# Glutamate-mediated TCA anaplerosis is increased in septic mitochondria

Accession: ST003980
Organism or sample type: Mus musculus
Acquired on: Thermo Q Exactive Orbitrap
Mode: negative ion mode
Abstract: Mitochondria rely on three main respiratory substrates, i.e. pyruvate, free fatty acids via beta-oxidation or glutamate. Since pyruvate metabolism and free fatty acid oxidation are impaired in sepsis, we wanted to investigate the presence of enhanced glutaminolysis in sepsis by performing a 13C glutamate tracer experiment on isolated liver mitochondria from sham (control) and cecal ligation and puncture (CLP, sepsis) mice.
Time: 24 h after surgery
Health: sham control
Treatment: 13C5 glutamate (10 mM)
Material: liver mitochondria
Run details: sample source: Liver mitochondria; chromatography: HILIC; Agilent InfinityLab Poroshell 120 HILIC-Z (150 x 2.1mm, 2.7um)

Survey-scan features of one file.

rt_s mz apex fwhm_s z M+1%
1710 458.406 2.3e5 40 - -
1712 419.240 1.2e6 35 - -
1712 445.201 1.1e6 5 1 25
1712 288.219 3.3e5 6 - -
1712 267.114 3.6e5 8 - -
1712 421.156 2.2e5 5 - -
1712 641.419 2.2e5 6 1 33
1713 457.402 7.5e5 45 - -
1714 441.335 3.4e5 6 1 34
1714 283.257 2.9e5 27 - -
1716 311.307 4.3e5 6 - -
1716 248.081 8.2e5 15 2 26
1716 491.348 4.5e5 7 - -
1717 580.363 4.5e6 187 - -
1717 450.360 8.9e5 60 1 31
1717 741.617 2.3e5 6 1 44
1717 308.224 5.4e5 7 1 20
1717 285.208 3.4e5 7 - -
1717 257.177 2.5e5 7 - -
1718 255.226 1.6e6 10 - -
1718 255.224 7.6e5 6 - -
1718 604.363 2.6e5 220 - -
1718 327.218 2.5e5 7 - -
1718 313.192 2.2e5 10 - -
1718 256.245 2.2e5 7 - -
1718 315.137 2.1e5 7 - -
1718 283.273 2.0e5 23 - -
1719 367.261 3.1e6 6 1 22
1719 498.291 3.0e6 5 1 27
1719 299.271 3.9e5 17 1 17
1719 128.108 3.8e5 9 - -
1719 214.145 2.5e5 6 - -
1720 279.208 9.4e5 7 1 17
1720 223.182 2.7e5 7 - -
1720 256.230 4.2e5 5 - -
1720 353.282 4.0e5 11 1 21
1720 309.208 3.9e5 7 - -
1720 183.139 2.7e5 7 - -
1720 553.460 2.6e5 7 1 47
1720 283.192 2.1e5 11 - -
1721 309.154 1.8e6 6 1 19
1721 385.224 8.1e5 5 1 20
1721 309.242 4.0e5 25 1 23
1721 506.327 3.0e5 156 - -
1721 148.053 2.6e5 6 - -
1721 413.303 2.4e5 9 - -
1721 357.240 2.0e5 7 - -
1721 276.161 7.3e5 6 1 14
1721 320.224 2.9e5 8 - -
1722 311.224 7.3e5 12 1 20
1722 256.230 4.9e5 7 - -
1722 465.227 3.1e5 5 - -
1722 229.181 2.2e5 7 - -
1722 204.176 5.7e5 6 1 17
1722 359.292 2.6e5 15 - -
1723 302.234 1.8e6 6 1 16
1724 255.241 1.5e6 3 - -
1724 298.203 5.1e5 8 - -
1725 140.108 4.1e5 12 - -
1725 653.620 3.1e5 22 - -
1725 253.182 2.8e5 6 - -
1725 646.578 2.3e5 24 - -
1725 281.224 2.1e5 9 - -
1726 313.239 1.0e6 11 1 17
1726 287.224 2.2e5 6 - -
1726 253.143 5.9e5 6 1 18
1726 351.222 2.9e5 22 - -
1726 365.237 2.0e5 24 - -
1727 252.198 3.9e5 9 - -
1727 265.130 3.3e5 7 - -
1728 533.456 2.6e6 22 1 34
1728 561.488 5.8e5 33 - -
1728 344.245 4.8e5 14 - -
1728 540.509 4.0e5 26 - -
1728 451.308 2.6e5 5 - -
1728 283.258 2.5e5 21 - -
1728 254.049 2.4e5 6 - -
1728 257.240 4.3e6 28 1 6
1728 776.579 6.9e5 36 1 52
1728 615.459 3.4e5 20 1 40
1728 414.360 3.1e5 24 1 28
1728 437.326 2.5e5 24 - -
1728 192.140 2.5e5 7 - -
1728 256.425 2.3e5 16 - -
1729 249.150 2.6e6 6 1 16
1729 248.166 1.1e6 11 - -
1729 487.344 4.7e5 6 1 40
1730 291.161 1.7e6 6 1 15
1730 539.506 1.1e6 26 - -
1730 384.240 6.1e5 14 1 18
1730 295.138 6.0e5 13 1 19
1730 323.221 3.6e5 25 - -
1730 284.224 2.7e5 15 - -
1730 288.219 2.4e5 6 - -
1730 484.377 2.0e5 6 - -
1730 293.177 2.0e5 34 - -
1731 513.481 3.5e5 20 - -
1731 587.509 1.4e6 43 - -
1731 371.329 5.9e5 6 - -
1731 310.259 2.5e5 9 - -
1731 701.594 2.5e5 38 - -
1731 279.197 2.2e5 8 - -
1731 258.241 2.2e5 22 - -
1731 255.341 2.1e5 9 - -
1731 562.492 2.0e5 39 - -
1732 581.367 1.4e6 184 1 20
1732 212.166 6.4e5 10 1 13
1732 529.449 3.7e5 7 1 45
1732 774.563 2.0e5 34 - -
1732 601.524 4.1e5 39 1 42
1732 420.244 3.0e5 25 - -
1732 254.050 2.5e5 16 - -
1732 381.263 2.0e5 24 - -
1733 309.255 1.0e6 9 - -
1733 540.465 3.0e5 14 1 40
1733 498.291 2.2e6 5 1 28
1733 125.097 7.6e5 10 - -
1734 588.512 5.4e5 41 - -
1734 385.272 2.1e5 9 - -
1735 750.564 3.2e5 39 - -
1735 340.211 3.5e5 24 - -
1735 109.066 2.2e5 5 - -
1735 283.257 2.1e5 27 - -
1735 531.334 1.9e5 7 - -
1736 317.140 3.9e5 5 - -
1736 337.287 3.9e5 7 - -
1736 256.244 2.8e5 14 - -
1737 347.235 3.1e6 5 1 21
1737 194.119 1.2e6 5 1 14
1737 409.308 9.3e5 6 1 27
1737 338.271 5.9e5 7 1 22
1737 263.166 2.6e5 6 - -
1737 297.112 6.8e5 6 - -
1737 241.182 5.2e5 7 1 23
1739 255.221 2.7e5 11 - -
1739 283.138 7.6e5 10 - -
1740 393.219 2.9e5 6 1 24
1740 349.250 2.3e5 12 - -
1740 483.454 1.9e5 6 - -
1740 453.283 9.6e5 143 - -
1740 227.213 4.8e5 7 - -
1740 220.135 3.6e5 6 - -
1740 287.235 2.6e5 6 - -
1740 296.224 2.5e5 6 - -
1741 313.079 7.2e5 6 1 19
1741 554.481 2.1e5 7 - -
1741 371.329 2.1e6 11 1 24
1741 358.261 5.8e5 7 1 25
1741 254.250 2.5e5 7 - -
1742 354.266 2.2e5 11 - -
1742 297.048 2.1e5 6 - -
1743 285.208 1.1e6 8 1 20
1743 477.396 5.0e5 7 1 38
1743 257.132 3.0e5 8 1 24
1743 220.147 2.4e5 7 - -
1744 441.371 6.3e5 6 - -
1744 352.250 5.2e5 6 1 27
1744 149.061 3.7e5 8 - -
1744 287.224 3.2e5 9 1 23
1744 238.146 5.9e5 5 1 12
1744 309.208 2.0e5 13 - -
1745 257.240 2.3e6 10 - -
1745 302.234 5.0e5 6 - -
1745 129.092 2.0e5 8 - -
1747 358.239 2.0e6 7 1 24
1747 255.241 1.1e6 17 - -
1747 255.198 5.2e5 10 - -
1747 365.282 2.8e5 14 1 30
1747 359.085 2.3e5 6 - -
1747 419.233 2.1e5 6 - -
1748 383.256 1.9e6 6 1 22
1748 128.108 1.7e6 6 1 8
1748 315.255 1.2e6 7 1 18
1748 222.151 1.1e6 6 1 14
1748 353.282 2.6e5 10 1 27
1749 361.250 4.0e5 5 - -
1749 307.256 2.5e5 31 - -
1749 311.198 2.0e5 7 - -
1750 407.281 9.5e5 6 1 27
1750 607.507 3.4e5 8 1 42
1750 229.181 2.7e5 9 - -
1750 243.197 2.5e5 8 - -
1750 208.135 2.5e5 6 - -
1750 264.198 2.0e5 10 - -
1751 256.231 2.4e5 6 - -
1751 355.309 2.4e5 6 - -
1751 415.330 2.1e5 6 - -
1752 306.253 2.8e6 29 - -
1752 361.239 1.2e6 7 1 21
1752 272.224 2.9e5 8 - -
1752 269.213 2.5e5 13 - -
1752 270.208 2.5e5 12 - -
1753 210.150 3.8e6 42 - -
1753 423.324 9.1e5 7 1 28
1753 95.952 3.9e5 103 - -
1754 452.279 4.0e6 157 - -
1754 266.213 5.0e5 8 - -
1754 241.182 3.0e5 6 - -
1754 522.454 2.9e5 6 1 40
1754 371.292 2.0e5 8 - -
1754 257.240 2.0e6 9 - -
1754 326.234 5.6e5 7 1 23
1754 387.253 3.5e5 28 1 31
1755 255.228 9.8e5 3 - -
1755 251.166 3.6e5 7 - -
1756 354.266 4.0e5 6 1 27
1757 371.329 1.8e6 6 1 20
1757 255.245 2.2e5 5 - -
1758 255.241 6.6e5 8 - -
1758 369.277 5.9e5 6 1 24
1758 129.092 2.5e5 7 - -
1759 399.324 4.7e5 16 1 33
1759 528.311 2.4e5 99 - -
1760 288.219 8.6e5 6 1 18
1760 243.191 5.9e5 6 1 17
1761 267.144 4.8e6 2 1 24
1761 337.287 3.9e5 9 1 23
1762 347.152 1.7e6 4 1 14
1762 266.149 1.0e6 6 - -
1762 96.960 1.9e6 3 - -
1762 255.242 4.3e5 5 - -
1762 79.957 3.9e5 5 - -
1762 786.494 2.4e5 5 1 44
1762 529.354 2.2e5 3 - -
1763 302.234 2.1e6 5 1 18
1763 375.266 3.6e5 5 1 20
1765 297.219 6.8e5 7 1 19
1765 185.155 7.5e5 10 1 14
1766 309.154 6.9e5 16 - -
1767 299.235 3.2e5 9 - -
1768 415.355 5.4e5 9 1 28
1769 479.387 3.9e5 8 1 33
1770 142.124 9.9e5 8 1 9
1770 346.261 9.4e5 7 1 18
1770 429.371 4.2e5 8 1 29
1770 269.213 2.5e6 9 1 19
1772 247.171 6.9e5 6 1 21
1772 379.157 5.6e5 9 1 18
1772 372.255 4.0e5 6 1 23
1772 344.245 3.1e5 10 - -
1773 315.255 1.7e6 6 1 21
1773 313.239 6.2e5 6 1 20
1773 653.469 4.9e5 5 1 41
1773 183.012 3.4e5 8 - -
1773 401.315 2.6e5 6 - -
1773 256.240 8.1e5 6 - -
1773 418.305 7.9e5 6 1 17
1773 302.234 6.4e5 6 - -
1773 393.282 5.9e5 5 1 17
1773 515.419 5.4e5 6 1 25
1773 392.288 3.3e5 4 - -
1773 459.356 2.6e5 6 - -
1773 611.549 2.1e5 6 1 53
1773 582.461 1.9e5 6 - -
1775 197.155 7.5e5 13 1 14
1776 371.292 2.1e5 22 - -
1776 333.256 4.5e5 7 1 19
1776 268.193 1.9e5 7 - -
1777 317.213 3.0e5 8 1 18
1777 311.224 2.7e5 6 - -
1777 267.197 1.2e6 5 1 16
1777 401.340 1.2e6 9 1 24
1777 369.277 1.1e6 7 1 22
1778 277.182 3.2e5 10 1 19
1780 299.223 4.8e5 6 1 20
1780 291.197 3.8e5 5 1 22
1780 185.155 2.2e6 6 1 11
1780 324.255 2.0e5 8 - -
1781 266.213 3.9e6 4 - -
1783 266.213 4.6e6 6 1 18
1783 457.402 1.6e6 19 1 29
1783 265.229 2.0e5 8 - -
1783 423.324 1.9e5 6 - -
1784 348.240 2.1e5 8 - -
1785 417.277 2.1e5 7 1 28
1786 359.256 7.5e5 7 1 26
1786 299.235 4.2e5 8 1 23
1786 271.229 2.5e6 11 1 18
1787 353.282 2.4e5 8 1 21
1787 243.197 1.7e6 6 1 14
1787 429.371 2.6e5 8 - -
1788 221.155 1.8e6 8 - -
1788 310.178 7.3e5 2 1 13
1788 414.302 7.2e5 5 1 28
1788 483.313 3.6e5 6 1 35
1790 480.311 9.8e5 133 - -
1790 346.261 4.1e5 8 1 20
1790 389.283 2.5e5 6 1 29
1790 617.274 2.4e5 4 1 29
1790 257.240 2.3e5 2 - -
1790 222.159 2.3e5 8 - -
1790 554.348 3.1e6 94 - -
1790 349.166 3.0e5 6 - -
1790 319.229 2.9e5 10 - -
1791 293.249 2.5e5 21 - -
1791 365.282 2.2e5 7 1 26
1791 481.314 2.3e5 48 - -
1792 425.303 1.3e6 6 1 23
1793 210.150 4.3e6 36 - -
1793 389.292 2.4e6 15 1 24
1793 277.185 3.8e5 7 1 16
1793 415.319 3.7e5 11 - -
1793 542.254 3.3e5 6 1 33
1793 401.259 3.1e5 5 - -
1794 279.146 3.0e5 6 - -
1794 323.235 2.3e5 6 1 29
1794 287.224 3.8e5 11 1 23
1795 279.164 6.5e5 5 1 11
1795 505.258 6.7e5 9 1 28
1796 295.229 2.3e6 6 1 20
1796 257.155 2.7e5 6 - -
1797 555.351 9.1e5 90 - -
1797 268.229 5.3e5 7 1 17
1797 328.250 4.7e5 6 1 19
1797 278.224 4.2e5 5 1 22
1797 359.256 4.1e5 6 1 22
1797 355.297 2.0e5 18 1 26
1798 232.171 3.4e5 7 1 20
1798 428.209 2.0e5 6 - -
1798 529.259 5.6e5 5 1 28
1798 439.308 3.3e5 16 - -
1799 376.262 2.4e5 27 1 29
1800 447.324 1.9e5 6 - -
1800 199.171 2.3e6 6 1 14
1800 393.349 3.1e5 6 - -
1801 323.169 9.2e5 19 - -
1801 257.241 2.2e5 30 - -
1801 156.140 2.1e5 6 - -
1801 275.169 2.0e5 6 - -
1801 343.229 6.6e5 7 1 26
1802 325.287 2.8e5 7 - -
1802 385.308 3.4e5 6 1 27
1802 77.794 3.1e5 9 - -
1802 643.444 2.7e5 8 1 36
1803 183.012 7.4e5 7 - -
1803 314.177 1.9e5 6 - -
1804 393.173 1.7e6 9 1 23
1804 324.173 2.1e5 17 - -
1804 125.097 3.3e6 6 1 8
1804 481.259 1.3e6 6 1 22
1804 203.129 1.2e6 6 1 9
1804 293.213 6.1e5 6 1 22
1804 347.245 5.7e5 6 1 20
1804 143.108 4.5e5 8 - -
1804 806.498 2.1e5 9 - -
1804 323.200 2.1e5 7 - -
1805 417.335 2.7e5 10 - -
1805 198.150 2.3e5 6 - -
1805 284.224 2.6e5 8 - -
1806 362.246 2.1e5 23 - -
1808 391.310 3.6e5 8 1 22
1808 270.216 3.5e5 10 - -
1808 443.387 2.8e5 15 1 30
1808 416.359 6.8e5 8 - -
1809 271.229 1.2e6 6 1 17
1809 283.229 5.2e5 8 - -
1810 397.228 2.6e6 5 1 19
1810 371.292 3.7e5 8 1 30
1810 370.280 1.9e5 7 - -
1811 469.439 4.5e5 15 1 32
1811 184.135 2.2e5 7 - -
1811 269.207 1.8e6 6 1 17
1812 369.277 7.0e5 6 - -
1812 247.171 2.5e5 6 - -
1812 417.314 7.7e5 12 - -
1812 479.299 7.3e5 77 - -
1812 402.277 2.8e5 6 1 31
1813 305.249 8.3e5 17 1 24
1813 393.260 6.9e5 17 1 30
1813 250.182 4.4e5 6 1 18
1813 401.292 4.1e5 12 1 27
1813 611.527 2.6e5 10 1 41
1813 481.314 2.5e5 62 - -
1814 478.295 3.0e6 75 - -
1815 313.239 6.8e5 6 1 21
1815 223.171 2.7e6 5 1 15
1815 391.263 2.1e6 16 1 22
1815 322.239 1.9e5 6 - -
1816 441.254 1.1e6 6 1 24
1816 429.371 2.1e5 6 - -
1816 451.308 3.9e5 5 1 29
1816 332.272 2.8e5 59 - -
1816 465.335 2.5e5 6 - -
1817 293.213 1.9e6 6 1 18
1817 319.229 4.7e5 6 1 23
1817 317.213 2.1e5 10 - -
1817 250.145 4.7e6 2 - -
1817 415.355 3.0e6 8 1 25
1817 337.287 7.4e5 6 1 21
1817 399.324 3.2e5 14 1 31
1817 389.077 2.0e5 9 - -
1818 595.290 3.8e6 5 1 31
1818 339.327 3.1e5 80 - -
1819 421.228 1.1e6 5 1 23
1819 643.289 9.0e5 5 1 38
1819 291.201 4.5e5 8 1 16
1819 341.128 3.3e5 7 - -
1820 701.292 7.3e5 5 1 32
1820 485.280 7.2e5 5 1 30
1820 526.460 3.8e5 17 1 35
